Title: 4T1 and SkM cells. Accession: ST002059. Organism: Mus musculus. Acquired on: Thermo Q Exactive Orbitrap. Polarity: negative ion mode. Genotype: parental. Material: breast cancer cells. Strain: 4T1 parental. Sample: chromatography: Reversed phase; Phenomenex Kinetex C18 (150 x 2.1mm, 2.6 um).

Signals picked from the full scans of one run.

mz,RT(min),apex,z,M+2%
183.175,1.83,1.6e4,-,-
142.050,1.83,1.4e4,-,-
323.039,1.83,1.0e4,-,-
141.055,1.83,8.7e3,-,-
136.947,1.83,8.7e3,-,-
265.093,1.83,8.1e3,-,-
361.062,1.83,7.6e3,-,-
351.052,1.83,6.9e3,-,-
88.039,1.83,6.2e3,-,-
201.149,1.84,9.8e4,1,-
339.003,1.84,8.4e4,1,-
234.045,1.84,7.5e4,-,-
201.113,1.84,6.9e4,-,-
283.137,1.84,5.7e4,-,-
209.154,1.84,5.5e4,-,-
353.070,1.84,3.4e4,-,-
311.150,1.84,2.3e4,-,-
162.019,1.84,2.3e4,-,-
153.018,1.84,2.0e4,-,-
422.313,1.84,2.0e4,-,-
94.996,1.84,1.7e4,-,-
311.080,1.84,1.5e4,-,-
487.148,1.84,1.3e4,-,-
147.945,1.84,1.2e4,-,-
197.191,1.84,1.2e4,-,-
263.132,1.84,8.7e3,-,-
158.081,1.84,8.4e3,-,-
154.050,1.84,8.2e3,-,-
389.229,1.85,3.7e4,-,-
194.905,1.85,2.3e4,-,-
184.915,1.85,1.9e4,-,-
329.234,1.85,1.4e4,-,-
136.015,1.85,1.4e4,-,-
199.133,1.85,9.1e4,-,-
137.939,1.85,7.9e4,-,-
249.023,1.85,6.7e4,-,-
290.197,1.85,5.9e4,1,-
309.153,1.85,4.8e4,-,-
223.028,1.85,4.2e4,-,-
148.905,1.85,4.1e4,-,-
261.026,1.85,3.4e4,-,-
241.039,1.85,2.9e4,-,-
253.093,1.85,2.7e4,-,-
433.255,1.85,2.5e4,-,-
197.118,1.85,2.3e4,-,-
540.331,1.85,1.4e4,-,-
325.166,1.85,1.2e4,-,-
349.073,1.85,1.2e4,-,-
139.937,1.85,1.1e4,-,-
139.075,1.85,9.2e3,-,-
155.045,1.85,9.1e3,-,-
341.124,1.85,8.7e3,-,-
378.286,1.85,7.7e3,-,-
225.062,1.86,9.0e4,-,-
211.046,1.86,7.0e4,-,-
118.926,1.86,6.6e4,-,-
105.018,1.86,4.7e4,-,-
94.979,1.86,4.3e4,-,-
307.158,1.86,2.6e4,-,-
250.116,1.86,1.5e4,-,-
156.990,1.86,9.1e3,-,-
88.003,1.86,9.0e3,-,-
73.039,1.86,7.9e3,-,-
159.065,1.86,7.6e3,-,-
241.181,1.87,2.1e4,-,-
134.024,1.87,1.7e4,-,-
228.994,1.87,1.0e4,-,-
167.070,1.87,7.6e3,-,-
127.050,1.87,6.1e3,-,-
223.125,1.87,5.8e4,-,-
182.988,1.87,4.2e4,-,-
114.935,1.87,4.0e4,-,-
371.135,1.87,3.3e4,-,-
96.959,1.87,1.4e4,-,-
79.955,1.87,9.8e3,-,-
271.155,1.87,6.3e3,-,-
359.066,1.88,6.8e4,-,-
251.113,1.88,6.1e4,-,-
305.033,1.88,3.9e4,1,-
323.169,1.88,3.4e4,-,-
333.207,1.88,2.7e4,-,-
385.151,1.88,2.3e4,-,-
224.121,1.88,2.2e4,-,-
449.130,1.88,2.1e4,-,-
321.210,1.88,1.9e4,-,-
270.208,1.88,1.7e4,-,-
291.145,1.88,1.6e4,-,-
162.103,1.88,1.6e4,-,-
269.176,1.88,1.5e4,-,-
162.099,1.88,1.3e4,-,-
299.026,1.88,1.3e4,-,-
304.036,1.88,1.2e4,-,-
478.294,1.88,1.1e4,-,-
183.077,1.88,8.2e3,-,-
268.086,1.88,7.0e3,-,-
353.233,1.89,6.9e4,1,-
379.156,1.89,6.8e4,-,-
279.164,1.89,6.1e4,-,-
132.899,1.89,4.2e4,-,-
183.010,1.89,3.6e4,-,-
155.070,1.89,3.0e4,-,-
204.110,1.89,1.4e4,-,-
538.315,1.89,1.2e4,-,-
152.977,1.89,8.6e3,-,-
529.279,1.89,6.9e3,-,-
110.023,1.89,6.7e3,-,-
141.091,1.90,1.6e4,-,-
169.833,1.90,9.2e3,-,-
151.039,1.90,7.0e4,-,-
273.075,1.90,2.4e4,-,-
597.305,1.90,2.1e4,-,-
329.197,1.90,1.9e4,-,-
255.196,1.90,1.3e4,-,-
287.150,1.90,1.2e4,-,-
215.129,1.90,1.0e4,-,-
359.219,1.91,9.9e4,-,-
135.894,1.91,9.8e4,-,-
297.120,1.91,9.7e4,1,7
148.906,1.91,5.8e4,-,-
256.192,1.91,5.6e4,-,-
205.107,1.91,4.6e4,-,-
601.323,1.91,4.0e4,-,-
373.234,1.91,3.5e4,-,-
337.185,1.91,2.6e4,-,-
229.181,1.91,2.6e4,-,-
284.104,1.91,2.5e4,-,-
349.204,1.91,2.5e4,-,-
277.145,1.91,2.1e4,-,-
227.201,1.91,1.9e4,-,-
419.247,1.91,1.8e4,-,-
238.097,1.91,1.6e4,-,-
471.260,1.91,1.6e4,-,-
347.046,1.91,1.4e4,-,-
359.102,1.91,1.4e4,-,-
522.284,1.91,1.3e4,-,-
371.084,1.91,1.1e4,-,-
602.347,1.91,1.1e4,-,-
417.232,1.91,1.1e4,-,-
275.072,1.91,1.0e4,-,-
348.275,1.91,9.8e3,-,-
219.087,1.91,9.6e3,-,-
225.149,1.91,8.0e3,-,-
327.218,1.91,7.9e3,-,-
287.223,1.91,6.2e3,-,-
153.868,1.91,6.2e3,-,-
283.192,1.92,6.8e4,1,-
393.172,1.92,5.2e4,-,-
156.066,1.92,4.9e4,-,-
421.227,1.92,4.5e4,-,-
588.331,1.92,3.4e4,1,-
323.190,1.92,3.1e4,-,-
190.050,1.92,2.0e4,-,-
155.107,1.92,1.7e4,-,-
377.233,1.92,1.6e4,-,-
329.233,1.92,1.6e4,-,-
435.242,1.92,1.4e4,-,-
566.347,1.92,1.2e4,-,-
445.138,1.92,9.2e3,-,-
291.163,1.92,8.8e3,-,-
419.301,1.92,7.9e3,-,-
357.087,1.92,7.9e3,-,-
306.229,1.92,6.7e3,-,-
507.157,1.92,6.1e3,-,-
303.200,1.92,4.4e4,-,-
169.086,1.92,4.3e4,-,-
485.279,1.92,3.4e4,-,-
168.029,1.92,2.6e4,-,-
125.096,1.92,1.8e4,-,-
215.165,1.93,8.1e4,1,-
407.187,1.93,3.0e4,-,-
269.212,1.93,2.1e4,-,-
161.913,1.93,1.2e4,-,-
138.889,1.93,9.1e3,-,-
367.198,1.93,7.3e3,-,-
433.263,1.93,6.5e3,-,-
144.065,1.93,5.9e3,-,-
337.206,1.94,9.2e4,-,-
599.320,1.94,7.5e4,-,-
307.195,1.94,4.4e4,-,-
267.109,1.94,3.3e4,-,-
421.263,1.94,3.1e4,1,-
334.260,1.94,1.6e4,-,-
406.271,1.94,1.3e4,-,-
296.085,1.94,1.1e4,-,-
377.274,1.94,9.5e3,-,-
305.179,1.94,8.3e3,-,-
793.579,1.94,7.2e3,-,-
130.956,1.94,6.7e3,-,-
788.581,1.94,5.7e3,-,-
858.678,1.94,5.7e3,-,-
329.288,1.95,3.9e4,1,-
475.197,1.95,2.3e4,1,-
419.284,1.95,1.9e4,1,-
243.196,1.95,1.4e4,-,-
846.623,1.95,1.3e4,1,-
343.071,1.95,1.3e4,-,-
297.083,1.95,9.1e3,-,-
353.182,1.95,7.5e3,-,-
355.089,1.95,6.4e3,-,-
384.177,1.95,6.1e3,-,-
